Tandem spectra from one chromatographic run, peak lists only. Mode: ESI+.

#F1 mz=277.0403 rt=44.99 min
- 275.157 | 2,
- 259.080 | 10,
- 231.002 | 6,
- 217.059 | 100,
- 198.898 | 6

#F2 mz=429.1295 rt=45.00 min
- 427.076 | 3,
- 413.082 | 3,
- 411.928 | 27,
- 411.102 | 22,
- 410.222 | 6,
- 408.955 | 9,
- 392.931 | 2,
- 385.085 | 13,
- 383.949 | 83,
- 382.018 | 22,
- 366.096 | 7,
- 356.102 | 2,
- 339.248 | 2,
- 338.216 | 11,
- 337.242 | 3,
- 336.152 | 10,
- 269.046 | 2,
- 234.938 | 100

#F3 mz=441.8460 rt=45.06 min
- 439.966 | 12,
- 426.036 | 10,
- 424.927 | 100,
- 424.065 | 89,
- 422.996 | 63,
- 422.066 | 17,
- 407.189 | 12,
- 406.378 | 28,
- 405.059 | 12,
- 395.951 | 17,
- 394.111 | 14,
- 388.786 | 35,
- 388.061 | 19,
- 384.012 | 21,
- 370.699 | 28,
- 352.799 | 70,
- 334.943 | 22,
- 229.878 | 81

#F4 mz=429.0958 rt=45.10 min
- 426.980 | 2,
- 412.871 | 3,
- 411.880 | 27,
- 411.035 | 20,
- 409.994 | 5,
- 408.910 | 9,
- 392.972 | 3,
- 385.053 | 13,
- 384.059 | 81,
- 383.130 | 7,
- 382.075 | 19,
- 381.366 | 4,
- 366.037 | 8,
- 356.251 | 2,
- 338.111 | 10,
- 336.210 | 11,
- 269.029 | 3,
- 234.997 | 100

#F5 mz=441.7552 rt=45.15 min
- 439.957 | 12,
- 424.909 | 100,
- 423.906 | 46,
- 422.983 | 65,
- 422.141 | 14,
- 406.890 | 22,
- 405.056 | 15,
- 396.184 | 11,
- 395.189 | 10,
- 394.136 | 15,
- 370.992 | 10,
- 370.287 | 16,
- 353.012 | 24,
- 352.366 | 18,
- 350.234 | 9,
- 335.069 | 19,
- 291.132 | 11,
- 229.900 | 51

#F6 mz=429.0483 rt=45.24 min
- 427.048 | 4,
- 412.989 | 2,
- 411.857 | 26,
- 411.071 | 21,
- 410.051 | 6,
- 408.913 | 12,
- 392.971 | 2,
- 385.017 | 12,
- 383.966 | 89,
- 381.955 | 19,
- 366.069 | 9,
- 356.269 | 2,
- 339.318 | 2,
- 338.198 | 14,
- 337.081 | 2,
- 336.160 | 11,
- 269.037 | 3,
- 235.064 | 100

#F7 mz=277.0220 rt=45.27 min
- 259.193 | 10,
- 230.942 | 7,
- 228.737 | 2,
- 216.981 | 100,
- 198.995 | 17,
- 191.005 | 2

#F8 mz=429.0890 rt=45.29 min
- 426.996 | 3,
- 412.978 | 4,
- 411.838 | 26,
- 411.041 | 22,
- 410.008 | 3,
- 408.925 | 10,
- 393.022 | 2,
- 384.943 | 13,
- 384.150 | 73,
- 381.933 | 21,
- 366.046 | 9,
- 356.256 | 2,
- 354.143 | 2,
- 338.315 | 12,
- 337.082 | 3,
- 336.096 | 13,
- 268.937 | 3,
- 234.949 | 100

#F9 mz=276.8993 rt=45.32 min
- 274.911 | 1,
- 259.057 | 8,
- 240.969 | 4,
- 234.811 | 2,
- 230.969 | 10,
- 217.036 | 100,
- 202.108 | 1,
- 198.966 | 21,
- 179.101 | 2

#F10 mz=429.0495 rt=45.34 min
- 427.149 | 3,
- 412.945 | 3,
- 411.888 | 22,
- 411.108 | 22,
- 410.010 | 5,
- 408.915 | 10,
- 392.989 | 2,
- 385.009 | 11,
- 384.018 | 72,
- 383.382 | 19,
- 382.083 | 17,
- 381.145 | 2,
- 366.106 | 11,
- 338.282 | 12,
- 337.138 | 3,
- 336.060 | 11,
- 269.095 | 3,
- 234.920 | 100

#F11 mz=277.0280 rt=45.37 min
- 275.209 | 1,
- 258.923 | 10,
- 230.903 | 2,
- 217.025 | 100,
- 216.197 | 5,
- 198.998 | 16

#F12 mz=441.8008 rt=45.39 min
- 440.152 | 8,
- 424.791 | 100,
- 423.897 | 54,
- 423.049 | 44,
- 421.982 | 13,
- 406.394 | 22,
- 405.049 | 10,
- 396.108 | 12,
- 395.188 | 7,
- 394.095 | 13,
- 388.414 | 21,
- 383.985 | 13,
- 370.698 | 15,
- 356.028 | 10,
- 352.843 | 30,
- 334.907 | 18,
- 291.108 | 14,
- 229.923 | 46

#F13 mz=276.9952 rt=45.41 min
- 258.993 | 12,
- 217.043 | 100,
- 213.215 | 2,
- 199.073 | 5

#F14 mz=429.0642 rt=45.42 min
- 426.921 | 3,
- 412.835 | 3,
- 411.892 | 26,
- 411.005 | 18,
- 409.923 | 4,
- 408.886 | 7,
- 393.017 | 3,
- 384.978 | 13,
- 384.092 | 63,
- 383.446 | 21,
- 381.912 | 19,
- 366.152 | 8,
- 356.044 | 1,
- 338.232 | 11,
- 337.262 | 3,
- 336.193 | 9,
- 268.983 | 3,
- 234.973 | 100

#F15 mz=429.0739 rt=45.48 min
- 426.991 | 3,
- 412.940 | 3,
- 411.911 | 21,
- 411.082 | 21,
- 409.964 | 5,
- 408.927 | 9,
- 393.023 | 2,
- 385.080 | 15,
- 383.988 | 81,
- 383.243 | 10,
- 382.087 | 17,
- 381.229 | 2,
- 366.099 | 9,
- 355.965 | 2,
- 338.228 | 11,
- 337.221 | 3,
- 336.049 | 10,
- 234.918 | 100

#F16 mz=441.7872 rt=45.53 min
- 440.143 | 12,
- 426.041 | 8,
- 424.955 | 100,
- 424.063 | 82,
- 423.036 | 67,
- 422.174 | 20,
- 406.714 | 20,
- 406.045 | 16,
- 405.245 | 13,
- 397.025 | 7,
- 396.008 | 19,
- 395.095 | 8,
- 394.118 | 16,
- 384.152 | 17,
- 380.030 | 9,
- 335.012 | 19,
- 291.145 | 10,
- 229.848 | 65

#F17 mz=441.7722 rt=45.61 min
- 440.062 | 11,
- 424.860 | 100,
- 423.977 | 53,
- 423.030 | 62,
- 422.048 | 17,
- 406.962 | 16,
- 406.003 | 11,
- 404.977 | 9,
- 395.251 | 9,
- 394.310 | 17,
- 388.729 | 18,
- 384.147 | 16,
- 380.810 | 12,
- 352.880 | 35,
- 352.057 | 15,
- 335.009 | 19,
- 291.109 | 14,
- 229.987 | 45

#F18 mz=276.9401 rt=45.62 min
- 259.025 | 11,
- 231.145 | 4,
- 216.976 | 100,
- 214.905 | 2,
- 202.149 | 1,
- 199.027 | 9,
- 189.181 | 2

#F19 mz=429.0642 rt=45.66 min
- 427.013 | 3,
- 413.026 | 3,
- 411.883 | 30,
- 410.995 | 15,
- 410.143 | 4,
- 408.942 | 10,
- 393.034 | 2,
- 384.999 | 14,
- 383.938 | 94,
- 382.052 | 18,
- 380.918 | 2,
- 366.139 | 7,
- 339.235 | 2,
- 338.238 | 12,
- 337.296 | 3,
- 336.102 | 11,
- 269.136 | 2,
- 235.003 | 100

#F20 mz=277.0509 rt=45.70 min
- 259.073 | 15,
- 258.261 | 3,
- 231.290 | 3,
- 216.964 | 100,
- 199.040 | 11,
- 116.903 | 2

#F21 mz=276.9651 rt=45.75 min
- 259.075 | 11,
- 231.124 | 2,
- 217.027 | 100,
- 198.927 | 7

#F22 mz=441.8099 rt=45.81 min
- 440.011 | 15,
- 424.978 | 100,
- 424.095 | 95,
- 423.009 | 74,
- 422.042 | 27,
- 406.924 | 23,
- 406.106 | 14,
- 394.329 | 17,
- 388.463 | 32,
- 384.038 | 22,
- 381.045 | 10,
- 356.053 | 11,
- 352.864 | 60,
- 352.105 | 13,
- 335.059 | 29,
- 291.081 | 18,
- 229.880 | 67,
- 216.981 | 10

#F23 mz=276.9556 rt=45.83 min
- 259.070 | 17,
- 231.023 | 4,
- 217.022 | 100,
- 199.127 | 7

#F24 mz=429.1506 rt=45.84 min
- 427.057 | 3,
- 412.972 | 3,
- 411.880 | 25,
- 411.039 | 17,
- 410.042 | 5,
- 408.887 | 7,
- 393.078 | 3,
- 385.101 | 15,
- 383.961 | 100,
- 382.119 | 14,
- 366.100 | 8,
- 356.072 | 2,
- 339.240 | 2,
- 338.219 | 12,
- 337.334 | 3,
- 336.126 | 10,
- 269.119 | 3,
- 235.066 | 99

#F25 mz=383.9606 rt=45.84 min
- 339.316 | 16,
- 338.146 | 100,
- 337.342 | 5,
- 336.234 | 15

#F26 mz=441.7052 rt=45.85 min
- 439.966 | 18,
- 425.993 | 10,
- 424.907 | 100,
- 423.989 | 66,
- 423.013 | 64,
- 422.061 | 24,
- 406.942 | 12,
- 406.150 | 12,
- 396.123 | 10,
- 393.963 | 11,
- 381.085 | 11,
- 370.755 | 13,
- 352.865 | 30,
- 352.182 | 17,
- 350.189 | 10,
- 334.936 | 18,
- 291.012 | 13,
- 229.889 | 42

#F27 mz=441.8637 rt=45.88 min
- 440.072 | 15,
- 424.839 | 100,
- 423.987 | 49,
- 423.084 | 61,
- 422.298 | 24,
- 407.022 | 15,
- 406.141 | 18,
- 404.919 | 9,
- 396.025 | 13,
- 388.695 | 17,
- 388.028 | 12,
- 383.950 | 15,
- 370.797 | 22,
- 352.803 | 38,
- 352.125 | 16,
- 334.956 | 25,
- 291.157 | 15,
- 230.002 | 47

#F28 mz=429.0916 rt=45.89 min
- 427.069 | 3,
- 412.944 | 3,
- 411.784 | 24,
- 411.038 | 16,
- 410.202 | 7,
- 408.888 | 9,
- 393.066 | 2,
- 385.069 | 15,
- 383.960 | 100,
- 382.050 | 18,
- 366.040 | 9,
- 356.183 | 2,
- 339.290 | 2,
- 338.243 | 14,
- 337.176 | 2,
- 336.228 | 10,
- 268.991 | 2,
- 234.928 | 100

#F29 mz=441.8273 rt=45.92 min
- 440.083 | 14,
- 424.962 | 100,
- 424.072 | 73,
- 423.111 | 47,
- 422.186 | 24,
- 406.816 | 29,
- 396.116 | 14,
- 395.331 | 7,
- 394.408 | 17,
- 387.958 | 9,
- 384.094 | 15,
- 380.979 | 9,
- 352.891 | 34,
- 352.261 | 17,
- 350.198 | 7,
- 334.915 | 15,
- 291.138 | 19,
- 229.864 | 57

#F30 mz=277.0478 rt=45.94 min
- 259.166 | 14,
- 230.955 | 1,
- 217.027 | 100,
- 198.965 | 9,
- 172.869 | 1

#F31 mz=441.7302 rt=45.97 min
- 440.043 | 13,
- 424.914 | 100,
- 424.013 | 72,
- 422.933 | 53,
- 421.926 | 17,
- 405.039 | 10,
- 395.863 | 17,
- 394.467 | 12,
- 388.446 | 29,
- 384.001 | 10,
- 368.276 | 8,
- 352.780 | 32,
- 352.120 | 14,
- 334.936 | 19,
- 291.096 | 16,
- 235.058 | 10,
- 229.906 | 54,
- 217.038 | 9

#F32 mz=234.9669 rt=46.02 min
- 218.977 | 17,
- 217.954 | 27,
- 217.075 | 100,
- 198.975 | 6

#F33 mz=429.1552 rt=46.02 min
- 426.976 | 3,
- 413.014 | 3,
- 411.921 | 25,
- 410.984 | 19,
- 409.887 | 4,
- 408.955 | 7,
- 393.003 | 2,
- 385.201 | 18,
- 384.113 | 99,
- 383.241 | 9,
- 381.947 | 18,
- 366.050 | 8,
- 356.056 | 2,
- 339.268 | 2,
- 338.185 | 15,
- 337.131 | 3,
- 336.252 | 9,
- 234.990 | 100

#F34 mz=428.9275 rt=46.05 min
- 428.922 | 25,
- 426.999 | 3,
- 412.989 | 2,
- 411.913 | 16,
- 411.109 | 19,
- 409.983 | 5,
- 408.864 | 11,
- 392.930 | 2,
- 385.061 | 9,
- 384.015 | 100,
- 382.002 | 15,
- 381.147 | 3,
- 366.192 | 7,
- 356.156 | 2,
- 338.184 | 13,
- 336.150 | 8,
- 269.038 | 2,
- 234.968 | 85

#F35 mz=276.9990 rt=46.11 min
- 274.948 | 2,
- 259.032 | 15,
- 240.966 | 2,
- 230.944 | 2,
- 217.008 | 100,
- 198.980 | 23

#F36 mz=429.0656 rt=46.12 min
- 426.941 | 3,
- 411.913 | 20,
- 411.001 | 17,
- 409.941 | 4,
- 408.896 | 8,
- 392.950 | 2,
- 385.090 | 16,
- 384.071 | 100,
- 383.167 | 9,
- 382.050 | 14,
- 381.255 | 2,
- 366.061 | 7,
- 339.226 | 3,
- 338.176 | 15,
- 337.163 | 3,
- 336.217 | 8,
- 269.039 | 3,
- 235.081 | 88

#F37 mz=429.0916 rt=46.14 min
- 427.057 | 2,
- 412.948 | 2,
- 411.881 | 20,
- 410.988 | 16,
- 410.085 | 4,
- 408.953 | 8,
- 385.131 | 15,
- 383.932 | 100,
- 382.141 | 14,
- 381.195 | 2,
- 366.013 | 7,
- 354.209 | 2,
- 339.224 | 2,
- 338.236 | 15,
- 337.175 | 2,
- 336.128 | 8,
- 268.956 | 2,
- 234.897 | 81

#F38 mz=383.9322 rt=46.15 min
- 339.189 | 11,
- 338.131 | 100,
- 336.187 | 10

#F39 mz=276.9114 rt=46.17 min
- 259.041 | 10,
- 231.078 | 3,
- 216.982 | 100,
- 213.134 | 2,
- 199.027 | 12

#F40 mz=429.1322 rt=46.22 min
- 426.980 | 2,
- 413.093 | 2,
- 411.973 | 20,
- 411.069 | 15,
- 410.021 | 3,
- 408.985 | 7,
- 392.772 | 2,
- 385.055 | 14,
- 383.972 | 100,
- 381.979 | 14,
- 366.016 | 6,
- 356.049 | 2,
- 339.176 | 3,
- 338.224 | 12,
- 337.195 | 2,
- 336.131 | 7,
- 269.049 | 2,
- 234.942 | 78

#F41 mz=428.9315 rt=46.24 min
- 427.096 | 3,
- 413.068 | 2,
- 411.910 | 19,
- 411.126 | 18,
- 410.155 | 6,
- 408.903 | 10,
- 392.982 | 2,
- 384.994 | 9,
- 384.009 | 100,
- 383.317 | 12,
- 382.036 | 18,
- 366.171 | 7,
- 339.223 | 2,
- 338.212 | 15,
- 337.242 | 2,
- 336.257 | 9,
- 268.962 | 2,
- 234.942 | 77

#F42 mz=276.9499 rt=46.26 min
- 276.948 | 12,
- 258.912 | 10,
- 256.913 | 2,
- 241.287 | 2,
- 231.235 | 15,
- 218.217 | 1,
- 217.058 | 100,
- 199.010 | 9

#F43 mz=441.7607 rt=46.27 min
- 439.993 | 12,
- 424.881 | 100,
- 423.898 | 47,
- 422.973 | 50,
- 422.225 | 27,
- 406.773 | 14,
- 405.870 | 9,
- 404.805 | 11,
- 394.179 | 16,
- 388.418 | 24,
- 384.196 | 20,
- 382.163 | 10,
- 380.112 | 10,
- 370.406 | 18,
- 334.998 | 26,
- 290.998 | 20,
- 235.004 | 9,
- 229.920 | 47

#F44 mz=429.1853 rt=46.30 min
- 427.117 | 3,
- 413.109 | 3,
- 411.897 | 19,
- 411.059 | 13,
- 410.128 | 4,
- 408.962 | 6,
- 392.987 | 2,
- 385.118 | 19,
- 383.919 | 100,
- 382.032 | 16,
- 366.157 | 5,
- 355.854 | 2,
- 339.235 | 3,
- 338.223 | 14,
- 337.299 | 3,
- 336.181 | 8,
- 269.000 | 2,
- 234.915 | 83

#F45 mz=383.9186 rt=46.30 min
- 339.207 | 12,
- 338.141 | 100,
- 337.475 | 6,
- 336.179 | 10

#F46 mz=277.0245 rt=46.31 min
- 258.865 | 8,
- 256.872 | 4,
- 233.778 | 2,
- 217.006 | 100,
- 199.091 | 19,
- 141.036 | 2

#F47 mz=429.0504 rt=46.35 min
- 426.968 | 2,
- 413.012 | 2,
- 411.830 | 19,
- 410.984 | 11,
- 409.861 | 2,
- 408.922 | 5,
- 393.047 | 2,
- 385.123 | 12,
- 383.993 | 100,
- 382.064 | 12,
- 366.126 | 5,
- 356.233 | 1,
- 339.166 | 2,
- 338.255 | 14,
- 337.139 | 2,
- 336.132 | 6,
- 269.029 | 1,
- 235.004 | 74

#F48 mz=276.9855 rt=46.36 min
- 259.119 | 12,
- 232.842 | 2,
- 231.038 | 2,
- 216.991 | 100,
- 198.982 | 5

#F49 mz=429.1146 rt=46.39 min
- 427.033 | 2,
- 413.048 | 2,
- 411.925 | 13,
- 411.191 | 17,
- 410.073 | 5,
- 408.896 | 6,
- 392.972 | 2,
- 384.954 | 16,
- 383.950 | 100,
- 381.988 | 14,
- 366.163 | 6,
- 356.166 | 1,
- 339.285 | 3,
- 338.233 | 15,
- 337.091 | 2,
- 336.128 | 7,
- 269.047 | 2,
- 234.930 | 71

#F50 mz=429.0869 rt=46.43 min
- 427.092 | 2,
- 413.068 | 2,
- 411.824 | 18,
- 411.019 | 9,
- 410.225 | 4,
- 408.917 | 6,
- 392.946 | 1,
- 384.986 | 13,
- 383.922 | 100,
- 382.071 | 13,
- 366.001 | 5,
- 356.068 | 1,
- 339.193 | 2,
- 338.229 | 14,
- 337.284 | 2,
- 336.135 | 7,
- 234.883 | 65

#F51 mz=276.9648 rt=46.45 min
- 259.147 | 16,
- 231.152 | 16,
- 217.110 | 100,
- 198.980 | 8

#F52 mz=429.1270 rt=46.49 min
- 427.017 | 2,
- 412.889 | 2,
- 411.732 | 18,
- 410.980 | 10,
- 409.953 | 3,
- 408.807 | 6,
- 393.004 | 1,
- 385.009 | 13,
- 383.975 | 100,
- 382.041 | 11,
- 366.106 | 4,
- 356.087 | 1,
- 339.310 | 2,
- 338.209 | 13,
- 337.158 | 2,
- 336.109 | 6,
- 269.037 | 1,
- 235.076 | 67

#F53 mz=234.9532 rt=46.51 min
- 218.914 | 96,
- 218.062 | 70,
- 216.880 | 100

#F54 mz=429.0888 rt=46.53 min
- 427.020 | 2,
- 412.973 | 1,
- 411.826 | 16,
- 410.992 | 11,
- 410.081 | 3,
- 408.889 | 6,
- 385.068 | 13,
- 383.955 | 100,
- 382.058 | 10,
- 381.122 | 1,
- 366.113 | 5,
- 356.157 | 1,
- 339.285 | 2,
- 338.237 | 13,
- 337.114 | 1,
- 336.291 | 5,
- 269.067 | 2,
- 234.961 | 62

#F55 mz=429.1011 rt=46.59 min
- 427.092 | 2,
- 412.876 | 2,
- 411.893 | 15,
- 411.097 | 15,
- 410.161 | 3,
- 408.924 | 6,
- 385.037 | 16,
- 383.974 | 100,
- 383.358 | 11,
- 382.038 | 12,
- 366.045 | 5,
- 356.082 | 2,
- 339.199 | 2,
- 338.153 | 13,
- 337.303 | 2,
- 336.191 | 7,
- 268.993 | 2,
- 234.901 | 73

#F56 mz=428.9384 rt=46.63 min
- 427.027 | 2,
- 411.881 | 15,
- 411.008 | 12,
- 410.037 | 3,
- 408.903 | 8,
- 392.970 | 1,
- 391.041 | 1,
- 385.097 | 7,
- 384.040 | 100,
- 382.035 | 9,
- 381.312 | 2,
- 366.081 | 6,
- 356.194 | 1,
- 338.192 | 14,
- 337.205 | 1,
- 336.185 | 8,
- 269.119 | 1,
- 235.013 | 60

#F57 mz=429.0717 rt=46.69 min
- 426.956 | 2,
- 411.983 | 13,
- 411.139 | 17,
- 409.891 | 3,
- 408.838 | 5,
- 384.979 | 14,
- 384.123 | 100,
- 383.474 | 13,
- 382.039 | 10,
- 381.292 | 2,
- 366.037 | 6,
- 356.123 | 2,
- 339.173 | 2,
- 338.195 | 16,
- 337.137 | 2,
- 336.186 | 6,
- 268.942 | 1,
- 234.962 | 63

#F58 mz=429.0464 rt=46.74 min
- 426.976 | 1,
- 412.913 | 1,
- 411.945 | 13,
- 411.058 | 11,
- 409.887 | 2,
- 408.902 | 6,
- 392.963 | 1,
- 385.049 | 12,
- 384.018 | 100,
- 382.136 | 8,
- 366.073 | 5,
- 339.139 | 2,
- 338.178 | 13,
- 337.184 | 2,
- 336.194 | 6,
- 234.959 | 53

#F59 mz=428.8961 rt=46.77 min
- 427.121 | 2,
- 411.847 | 13,
- 411.067 | 10,
- 410.160 | 3,
- 408.949 | 6,
- 393.040 | 2,
- 390.890 | 1,
- 385.007 | 6,
- 383.968 | 100,
- 382.119 | 10,
- 381.256 | 1,
- 366.068 | 5,
- 356.112 | 2,
- 338.198 | 14,
- 337.297 | 2,
- 336.177 | 5,
- 269.080 | 2,
- 234.956 | 55

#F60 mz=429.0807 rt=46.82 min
- 427.055 | 2,
- 412.910 | 1,
- 411.912 | 13,
- 411.052 | 10,
- 410.093 | 3,
- 408.928 | 5,
- 392.954 | 2,
- 385.047 | 14,
- 383.936 | 100,
- 382.070 | 9,
- 366.035 | 5,
- 356.103 | 2,
- 339.183 | 2,
- 338.226 | 14,
- 337.104 | 1,
- 336.145 | 5,
- 269.048 | 1,
- 234.943 | 51

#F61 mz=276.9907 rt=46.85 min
- 274.726 | 2,
- 258.999 | 25,
- 231.949 | 2,
- 230.736 | 5,
- 229.044 | 5,
- 217.040 | 100,
- 199.097 | 9,
- 104.931 | 4

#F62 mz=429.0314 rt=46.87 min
- 427.084 | 1,
- 412.882 | 1,
- 411.918 | 16,
- 410.981 | 10,
- 409.981 | 2,
- 408.895 | 5,
- 385.067 | 15,
- 384.011 | 100,
- 383.374 | 8,
- 382.115 | 10,
- 381.126 | 1,
- 366.021 | 4,
- 356.065 | 2,
- 339.296 | 2,
- 338.236 | 15,
- 337.241 | 1,
- 336.216 | 6,
- 234.993 | 59

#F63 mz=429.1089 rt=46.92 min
- 427.061 | 1,
- 412.959 | 1,
- 411.959 | 9,
- 411.129 | 12,
- 409.935 | 3,
- 408.911 | 4,
- 392.906 | 1,
- 385.019 | 14,
- 384.038 | 100,
- 382.028 | 9,
- 366.134 | 5,
- 356.012 | 3,
- 339.279 | 2,
- 338.182 | 12,
- 337.066 | 1,
- 336.124 | 5,
- 268.954 | 1,
- 234.976 | 59

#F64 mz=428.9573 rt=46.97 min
- 427.004 | 2,
- 411.900 | 13,
- 410.956 | 10,
- 409.892 | 2,
- 408.953 | 6,
- 385.118 | 8,
- 383.989 | 100,
- 382.026 | 10,
- 366.046 | 4,
- 355.988 | 1,
- 339.230 | 1,
- 338.242 | 12,
- 337.196 | 2,
- 336.086 | 5,
- 268.988 | 1,
- 234.912 | 56

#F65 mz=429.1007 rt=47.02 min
- 427.052 | 2,
- 413.002 | 2,
- 411.835 | 17,
- 410.999 | 10,
- 409.965 | 2,
- 408.917 | 5,
- 393.061 | 1,
- 385.149 | 13,
- 384.130 | 100,
- 382.093 | 10,
- 366.102 | 5,
- 356.108 | 2,
- 339.281 | 2,
- 338.172 | 15,
- 337.183 | 1,
- 336.277 | 6,
- 269.151 | 1,
- 234.970 | 67

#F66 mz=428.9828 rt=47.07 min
- 427.144 | 2,
- 412.979 | 1,
- 411.848 | 14,
- 411.057 | 12,
- 409.983 | 2,
- 408.906 | 6,
- 393.056 | 1,
- 385.077 | 10,
- 384.003 | 100,
- 382.067 | 9,
- 366.054 | 4,
- 356.091 | 2,
- 339.292 | 1,
- 338.211 | 16,
- 337.152 | 1,
- 336.248 | 6,
- 269.041 | 1,
- 234.960 | 62

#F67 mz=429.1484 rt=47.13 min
- 427.006 | 1,
- 412.930 | 2,
- 411.905 | 15,
- 411.015 | 11,
- 409.878 | 3,
- 408.841 | 3,
- 384.975 | 16,
- 384.036 | 100,
- 382.025 | 10,
- 381.233 | 2,
- 366.129 | 5,
- 356.116 | 3,
- 339.270 | 2,
- 338.228 | 13,
- 337.293 | 1,
- 336.164 | 5,
- 269.079 | 1,
- 235.019 | 60

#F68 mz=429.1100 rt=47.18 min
- 426.959 | 2,
- 412.988 | 2,
- 411.931 | 14,
- 410.998 | 12,
- 410.070 | 3,
- 408.961 | 5,
- 392.969 | 1,
- 385.161 | 14,
- 384.028 | 100,
- 382.128 | 9,
- 381.440 | 2,
- 366.103 | 5,
- 356.138 | 3,
- 339.255 | 2,
- 338.215 | 14,
- 337.334 | 2,
- 336.246 | 6,
- 234.989 | 71

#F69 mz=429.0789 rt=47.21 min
- 426.980 | 3,
- 412.874 | 2,
- 411.842 | 15,
- 411.032 | 12,
- 409.948 | 3,
- 408.822 | 5,
- 393.012 | 2,
- 384.980 | 12,
- 384.006 | 100,
- 382.007 | 10,
- 366.151 | 5,
- 356.087 | 3,
- 339.224 | 2,
- 338.215 | 14,
- 337.099 | 2,
- 336.151 | 6,
- 269.101 | 2,
- 234.963 | 63

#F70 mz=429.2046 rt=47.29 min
- 427.058 | 3,
- 412.950 | 4,
- 411.754 | 17,
- 410.931 | 9,
- 409.990 | 2,
- 408.874 | 4,
- 385.024 | 18,
- 383.963 | 100,
- 382.085 | 11,
- 381.186 | 1,
- 366.076 | 5,
- 356.018 | 4,
- 354.275 | 1,
- 339.205 | 2,
- 338.218 | 13,
- 337.386 | 3,
- 336.176 | 6,
- 234.964 | 60

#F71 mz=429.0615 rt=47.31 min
- 426.985 | 3,
- 413.026 | 3,
- 411.880 | 17,
- 410.967 | 15,
- 409.924 | 3,
- 408.923 | 6,
- 385.055 | 16,
- 383.937 | 100,
- 382.108 | 11,
- 381.257 | 2,
- 366.071 | 5,
- 356.045 | 5,
- 339.226 | 3,
- 338.136 | 13,
- 337.297 | 2,
- 336.162 | 7,
- 268.978 | 2,
- 234.919 | 63

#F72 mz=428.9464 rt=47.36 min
- 428.943 | 34,
- 427.054 | 3,
- 413.082 | 3,
- 411.921 | 18,
- 411.077 | 16,
- 410.124 | 5,
- 408.954 | 8,
- 392.987 | 3,
- 385.025 | 8,
- 383.987 | 100,
- 382.099 | 13,
- 366.205 | 5,
- 356.110 | 5,
- 338.232 | 14,
- 337.191 | 2,
- 336.114 | 6,
- 269.048 | 2,
- 234.943 | 63

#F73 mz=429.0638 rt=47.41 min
- 426.974 | 3,
- 412.967 | 5,
- 411.872 | 24,
- 411.017 | 21,
- 409.934 | 4,
- 408.845 | 7,
- 392.976 | 2,
- 385.167 | 13,
- 384.166 | 100,
- 381.916 | 19,
- 366.044 | 7,
- 355.972 | 10,
- 339.260 | 2,
- 338.208 | 17,
- 337.188 | 3,
- 336.109 | 11,
- 268.926 | 3,
- 235.006 | 82

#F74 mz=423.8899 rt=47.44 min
- 422.092 | 58,
- 407.026 | 49,
- 406.204 | 42,
- 405.020 | 40,
- 404.055 | 15,
- 388.751 | 23,
- 387.883 | 15,
- 386.779 | 9,
- 377.987 | 9,
- 370.850 | 29,
- 370.155 | 15,
- 362.999 | 15,
- 352.754 | 100,
- 351.783 | 8,
- 335.034 | 31,
- 239.065 | 8,
- 229.897 | 9,
- 86.101 | 94

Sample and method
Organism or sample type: Natranaeroarchaeum aerophilus
Acquired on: LTQ XL
Run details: material: archaeal biomass lipid extract; setting: hypersaline lake isolate
Dataset: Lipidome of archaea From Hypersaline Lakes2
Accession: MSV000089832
